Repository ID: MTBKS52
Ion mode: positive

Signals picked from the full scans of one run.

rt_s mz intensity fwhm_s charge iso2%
958 102.089 1.5e1 6 - -
958 705.743 9.5e0 4 - -
959 650.664 4.8e1 13 - -
959 607.607 3.8e1 12 - -
959 630.609 3.3e1 2 - -
959 569.586 2.1e1 7 - -
959 928.274 1.5e1 12 - -
959 652.672 3.4e1 9 - -
959 551.549 3.1e1 6 - -
959 549.524 2.1e1 5 - -
960 570.599 2.6e1 5 - -
960 688.676 2.6e1 6 - -
960 112.519 2.0e1 5 - -
960 597.626 1.5e1 4 - -
960 730.702 1.1e1 4 - -
960 585.633 9.5e0 7 - -
960 622.634 5.3e1 6 - -
960 311.587 3.9e1 3 - -
960 512.540 3.2e1 5 - -
960 609.619 3.0e1 4 - -
960 145.959 2.1e1 4 - -
960 410.237 1.8e1 3 - -
960 657.621 1.6e1 4 - -
960 124.094 1.0e1 4 - -
961 200.170 4.4e1 4 - -
961 406.347 3.4e1 4 - -
961 182.974 3.2e1 3 - -
961 660.658 3.2e1 4 - -
961 368.296 3.0e1 3 - -
961 520.500 2.2e1 4 - -
961 115.970 1.4e1 4 - -
961 294.301 5.6e1 4 - -
961 243.893 4.3e1 6 - -
961 575.553 2.6e1 4 - -
962 645.621 2.9e1 7 - -
962 583.608 2.6e1 2 - -
962 186.989 2.3e1 4 - -
962 528.555 2.3e1 8 - -
962 149.027 1.1e1 5 - -
962 212.205 1.1e1 5 - -
962 582.614 4.9e1 8 - -
962 562.549 3.9e1 3 - -
962 522.506 3.4e1 4 - -
962 676.686 3.2e1 4 - -
962 141.004 2.8e1 3 - -
962 623.643 2.6e1 6 - -
962 551.538 2.6e1 7 - -
962 182.196 1.9e1 6 - -
963 565.561 3.8e1 5 - -
963 111.525 3.5e1 14 - -
963 591.575 3.2e1 5 - -
963 607.618 3.0e1 6 - -
963 598.642 2.2e1 5 - -
963 102.131 2.6e1 23 - -
963 715.215 2.6e1 5 - -
963 124.090 1.0e1 3 - -
964 634.636 5.0e1 3 - -
964 596.618 4.6e1 14 - -
964 383.328 4.4e1 3 - -
964 690.705 2.5e1 6 - -
964 496.488 2.4e1 3 - -
964 555.578 2.0e1 11 - -
964 601.569 1.8e1 3 - -
964 102.096 1.5e1 6 - -
964 703.697 1.2e1 4 - -
964 606.602 5.5e1 4 - -
964 546.513 2.5e1 7 - -
964 528.570 2.0e1 5 - -
964 533.496 1.7e1 5 - -
964 170.098 9.6e0 5 - -
965 616.590 4.4e1 4 - -
965 632.628 4.2e1 6 - -
965 574.545 4.1e1 15 - -
965 520.490 2.5e1 3 - -
965 583.615 2.4e1 3 - -
965 115.967 1.1e1 5 - -
965 683.633 1.0e1 5 - -
966 602.578 3.9e1 6 - -
966 579.571 3.7e1 6 - -
966 567.573 3.4e1 5 - -
966 664.680 3.1e1 5 - -
966 102.134 3.0e1 13 - -
966 730.714 1.7e1 5 - -
966 717.702 1.5e1 8 - -
966 217.113 1.4e1 4 - -
966 685.667 1.3e1 5 - -
966 557.475 1.0e1 5 - -
966 576.563 4.7e1 12 - -
966 536.520 3.9e1 3 - -
966 676.678 3.4e1 16 - -
966 581.591 3.3e1 6 - -
966 589.552 2.5e1 7 - -
966 698.658 1.7e1 5 - -
967 510.518 3.9e1 10 - -
967 243.897 3.8e1 7 - -
967 639.643 2.6e1 5 - -
967 742.720 1.4e1 2 - -
967 656.621 2.8e1 4 - -
967 670.637 2.1e1 3 - -
967 170.105 1.4e1 4 - -
968 618.606 5.2e1 16 - -
968 636.659 4.8e1 10 - -
968 526.548 3.4e1 4 - -
968 565.557 2.9e1 3 - -
968 631.611 2.5e1 8 - -
968 273.179 2.5e1 4 - -
968 572.533 2.3e1 4 - -
968 186.985 1.4e1 4 - -
968 620.620 5.7e1 3 - -
968 577.572 3.6e1 7 - -
968 508.493 2.9e1 9 - -
968 715.207 2.0e1 10 - -
968 570.495 1.8e1 4 - -
968 734.685 1.3e1 4 - -
968 149.030 1.2e1 11 - -
968 101.514 1.2e1 7 - -
969 552.556 5.6e1 9 1 -
969 539.549 2.7e1 7 - -
969 652.686 2.6e1 8 - -
969 391.289 1.3e1 3 - -
969 544.492 1.2e1 5 - -
969 103.962 2.7e1 4 - -
969 586.557 2.5e1 6 - -
969 682.646 1.9e1 6 - -
969 679.699 1.5e1 3 - -
969 667.600 1.2e1 4 - -
970 223.994 2.1e1 10 - -
970 198.188 1.8e1 3 - -
970 669.621 1.6e1 4 - -
970 519.491 1.3e1 5 - -
970 251.209 3.8e1 4 - -
970 406.347 2.4e1 4 - -
970 525.540 2.0e1 3 - -
971 582.605 5.6e1 13 - -
971 672.646 3.4e1 5 - -
971 522.515 3.0e1 6 - -
971 661.669 2.3e1 4 - -
971 562.545 4.3e1 5 1 -
971 591.570 3.3e1 9 - -
971 567.573 3.1e1 4 - -
971 674.663 2.8e1 5 - -
971 145.960 2.2e1 7 - -
971 273.171 1.8e1 2 - -
971 100.019 1.2e1 5 - -
972 550.548 4.8e1 11 - -
972 536.526 3.7e1 5 - -
972 630.602 3.6e1 7 - -
972 540.553 3.5e1 8 - -
972 556.591 2.3e1 10 - -
972 700.671 2.1e1 4 - -
972 691.704 1.4e1 5 - -
972 538.552 4.0e1 3 - -
972 182.971 3.4e1 7 - -
972 623.632 3.4e1 5 - -
972 589.564 2.7e1 4 - -
972 535.513 2.0e1 3 - -
972 689.694 1.7e1 6 - -
972 611.648 1.4e1 3 - -
972 693.713 1.4e1 5 - -
972 542.595 1.0e1 5 - -
973 650.663 5.1e1 8 - -
973 646.636 4.2e1 7 - -
973 632.629 3.7e1 5 - -
973 509.497 1.1e1 3 - -
973 632.618 5.1e1 13 - -
973 582.614 4.7e1 7 - -
973 554.576 4.7e1 5 - -
973 624.647 4.2e1 5 - -
973 579.576 3.5e1 5 - -
973 643.604 2.2e1 5 - -
973 141.003 2.2e1 6 - -
973 506.477 1.3e1 4 - -
973 758.771 1.0e1 5 - -
974 576.552 4.6e1 5 - -
974 617.590 4.2e1 8 - -
974 563.554 2.7e1 5 - -
974 520.493 2.5e1 9 - -
974 528.545 2.1e1 8 - -
974 184.994 3.4e1 4 - -
974 522.507 3.1e1 5 - -
974 586.540 2.6e1 9 - -
974 720.737 2.1e1 5 - -
974 569.602 2.1e1 6 - -
974 561.526 1.8e1 6 - -
974 715.220 1.2e1 5 - -
974 486.511 1.2e1 4 - -
974 365.119 1.1e1 5 - -
974 529.437 8.7e0 3 - -
975 567.587 3.5e1 4 - -
975 690.697 3.1e1 7 - -
975 706.722 2.1e1 7 - -
975 301.161 1.2e1 6 - -
975 170.104 1.1e1 4 - -
975 452.425 9.1e0 6 - -
975 630.207 5.3e1 3 - -
975 581.598 3.1e1 4 - -
975 546.506 2.4e1 5 - -
975 649.143 1.7e1 3 - -
975 215.134 1.4e1 5 - -
975 115.970 9.0e0 7 - -
